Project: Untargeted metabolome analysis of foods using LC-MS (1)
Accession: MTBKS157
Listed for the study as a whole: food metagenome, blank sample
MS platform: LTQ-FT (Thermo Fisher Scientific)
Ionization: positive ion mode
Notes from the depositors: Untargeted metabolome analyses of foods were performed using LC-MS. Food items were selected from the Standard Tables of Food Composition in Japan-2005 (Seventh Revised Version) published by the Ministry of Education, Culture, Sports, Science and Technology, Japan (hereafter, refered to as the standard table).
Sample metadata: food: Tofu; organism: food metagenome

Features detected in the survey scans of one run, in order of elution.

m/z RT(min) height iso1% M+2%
1442.670 59.90 2.8e4 - -
751.769 59.90 2.7e4 - -
613.886 59.90 2.6e4 - -
1095.539 59.90 2.6e4 76 -
978.084 59.90 2.6e4 - -
559.448 59.90 2.6e4 - -
562.510 59.90 2.5e4 - -
975.546 59.90 2.3e4 59 -
1118.864 59.90 2.2e4 - -
964.821 59.93 9.0e4 - -
1356.630 59.93 8.9e4 149 -
962.240 59.93 8.1e4 - -
967.415 59.93 7.3e4 - -
562.070 59.93 6.9e4 - -
561.193 59.93 5.9e4 - -
563.832 59.93 4.2e4 - -
1122.355 59.93 4.0e4 - -
1104.927 59.93 3.9e4 - -
1353.989 59.93 3.8e4 - -
1127.631 59.93 3.7e4 - -
1113.551 59.93 3.7e4 67 -
1348.909 59.93 3.7e4 - -
813.451 59.93 3.5e4 - -
1437.802 59.93 3.4e4 210 -
479.849 59.93 3.3e4 - -
518.461 59.93 3.0e4 - -
1439.269 59.93 2.6e4 - -
450.504 59.93 2.6e4 - -
611.602 59.93 2.4e4 - -
1275.518 59.93 2.4e4 85 -
1112.808 59.93 2.4e4 - -
1455.627 59.93 2.2e4 - -
520.211 59.93 2.2e4 103 -
613.862 59.97 1.0e5 - -
1107.496 59.97 6.7e4 61 -
976.748 59.97 4.7e4 171 -
460.400 59.97 4.0e4 - -
687.825 59.97 2.4e4 - -
690.580 60.00 8.1e4 - -
613.853 60.00 7.6e4 - -
789.227 60.00 6.0e4 - -
975.432 60.00 5.1e4 - -
552.469 60.00 4.9e4 - -
394.623 60.00 4.3e4 - -
424.978 60.00 4.3e4 - -
920.758 60.00 3.1e4 - -
460.393 60.00 3.0e4 - -
1456.966 60.00 2.6e4 - -
1450.640 60.00 2.2e4 88 -
973.484 60.03 1.0e5 57 -
1448.179 60.03 4.6e4 - -
502.246 60.03 2.9e4 - -
1429.155 60.03 2.2e4 - -
690.573 60.07 4.2e4 - -
738.808 60.07 2.8e4 - -
927.497 60.07 2.5e4 - -
615.390 60.11 2.4e4 - -
602.295 60.14 7.6e4 66 -
651.411 60.14 4.5e4 43 -
915.497 60.14 2.9e4 41 -
1115.550 60.14 2.6e4 158 -
1329.135 60.14 2.2e4 98 -
929.512 60.18 5.0e4 48 -
728.848 60.18 5.0e4 - -
599.251 60.18 3.7e4 31 -
1246.603 60.22 2.3e4 140 -
1029.530 60.26 7.2e4 53 13
1055.546 60.29 8.1e4 57 15
1429.663 60.40 2.9e4 - -
1061.519 60.44 4.0e4 57 15
971.488 60.47 6.2e4 48 -
1348.633 60.47 3.1e4 97 -
1075.571 60.47 2.2e4 59 -
797.469 60.47 2.1e4 38 -
1363.658 60.51 5.6e4 66 32
707.438 60.59 4.5e4 51 15
720.847 60.62 3.3e4 - -
966.084 60.66 2.7e4 - -
730.306 60.66 2.2e4 41 -
1392.662 60.70 3.6e4 118 -
1432.183 60.70 2.7e4 - -
1430.170 60.73 5.8e4 178 -
690.596 60.73 4.1e4 - -
1349.134 60.73 4.0e4 59 17
730.308 60.73 2.8e4 32 -
966.737 60.73 2.6e4 33 -
552.478 60.73 2.6e4 - -
1422.418 60.73 2.3e4 - -
1422.057 60.76 9.1e4 131 -
1267.606 60.76 7.8e4 115 -
1091.504 60.76 4.1e4 60 20
690.574 60.76 3.8e4 - -
966.402 60.76 3.7e4 - -
562.070 60.76 3.4e4 - -
519.210 60.76 3.1e4 30 -
789.218 60.76 2.8e4 - -
675.748 60.76 2.4e4 - -
481.132 60.76 2.2e4 - -
704.326 60.80 8.5e4 69 -
1431.683 60.80 6.2e4 - -
962.239 60.80 3.8e4 - -
613.849 60.80 3.7e4 - -
966.419 60.80 3.3e4 - -
738.294 60.80 2.7e4 32 -
332.106 60.80 2.7e4 - -
966.752 60.80 2.6e4 33 -
673.218 60.80 2.3e4 - -
1381.105 60.80 2.3e4 - -
967.088 60.80 2.2e4 - -
1077.550 60.83 6.8e4 56 20
1408.150 60.83 6.2e4 200 -
1113.551 60.83 4.4e4 76 -
633.400 60.83 3.8e4 - -
789.229 60.83 2.8e4 - -
1124.107 60.83 2.5e4 - -
552.468 60.83 2.5e4 - -
525.161 60.83 2.4e4 - -
1379.652 60.83 2.2e4 77 -
783.454 60.90 6.7e4 39 11
1245.595 60.90 4.8e4 109 -
913.482 60.90 3.1e4 41 -
1083.479 60.90 3.0e4 52 25
1061.519 60.90 2.5e4 - -
637.316 61.01 3.5e4 - -
840.525 61.01 2.5e4 47 13
957.459 61.09 4.1e4 48 -
1001.535 61.09 3.5e4 49 15
1276.107 61.12 3.9e4 37 -
463.145 61.16 3.6e4 25 -
781.438 61.23 5.2e4 39 -
943.492 61.27 8.2e4 51 16
686.315 61.27 3.3e4 87 -
1097.555 61.37 2.2e4 63 25
827.443 61.41 5.2e4 39 11
632.280 61.41 2.2e4 - -
665.310 61.45 2.9e4 67 -
1363.656 61.52 2.8e4 69 27
348.274 61.55 8.3e4 14 -
313.237 61.55 4.2e4 17 -
661.489 61.55 3.3e4 38 8
295.227 61.59 4.2e4 16 -
899.465 61.74 4.4e4 44 13
975.519 61.74 3.0e4 - -
939.496 61.78 8.5e4 48 12
637.315 61.81 5.7e4 66 -
1273.624 61.81 2.9e4 78 29
1067.544 61.85 2.4e4 57 -
1117.545 61.92 2.9e4 59 -
971.487 61.92 2.4e4 54 -
1245.593 61.99 7.8e4 73 27
1017.529 61.99 3.4e4 59 19
690.550 61.99 2.2e4 - -
613.825 61.99 2.2e4 - -
331.102 62.03 6.5e4 14 -
651.410 62.03 5.9e4 39 7
633.400 62.03 5.7e4 34 5
504.171 62.03 5.6e4 23 -
1113.551 62.03 5.3e4 57 22
704.841 62.03 4.1e4 68 -
797.469 62.03 3.9e4 41 15
937.517 62.03 3.7e4 64 15
273.076 62.03 2.6e4 16 -
1318.623 62.03 2.6e4 129 -
911.502 62.03 2.5e4 49 20
915.496 62.03 2.4e4 41 -
1095.540 62.03 2.3e4 56 26
753.480 62.03 2.3e4 44 -
615.389 62.03 2.3e4 37 -
929.467 62.07 3.4e4 55 16
1391.549 62.07 2.5e4 105 29
1053.529 62.10 1.0e5 62 17
561.291 62.10 2.6e4 29 -
1222.591 62.14 5.1e4 141 -
1073.593 62.36 5.2e4 56 18
1069.563 62.36 2.6e4 50 20
1065.337 62.39 2.3e4 65 -
1273.592 62.39 2.2e4 69 -
883.472 62.43 3.3e4 45 14
1045.526 62.43 2.6e4 51 22
554.755 62.43 2.4e4 59 -
882.572 62.43 2.3e4 - -
1068.339 62.55 2.3e4 - -
1068.840 62.59 7.8e4 76 -
1068.590 62.59 6.0e4 118 -
686.315 62.62 5.7e4 73 -
827.443 62.76 2.6e4 49 -
1053.529 62.79 2.8e4 61 32
271.056 62.83 3.0e4 - -
1040.546 62.83 2.2e4 41 -
1368.086 62.87 3.4e4 201 -
1055.546 62.87 2.4e4 71 34
927.497 62.91 4.6e4 58 -
1026.817 62.91 3.6e4 - -
1026.566 62.91 2.7e4 107 -
1361.605 62.91 2.5e4 75 30
639.305 62.94 5.8e4 19 -
899.466 62.94 2.8e4 49 -
1050.832 62.98 3.0e4 - -
1051.082 62.98 2.9e4 - -
1318.608 62.98 2.5e4 183 -
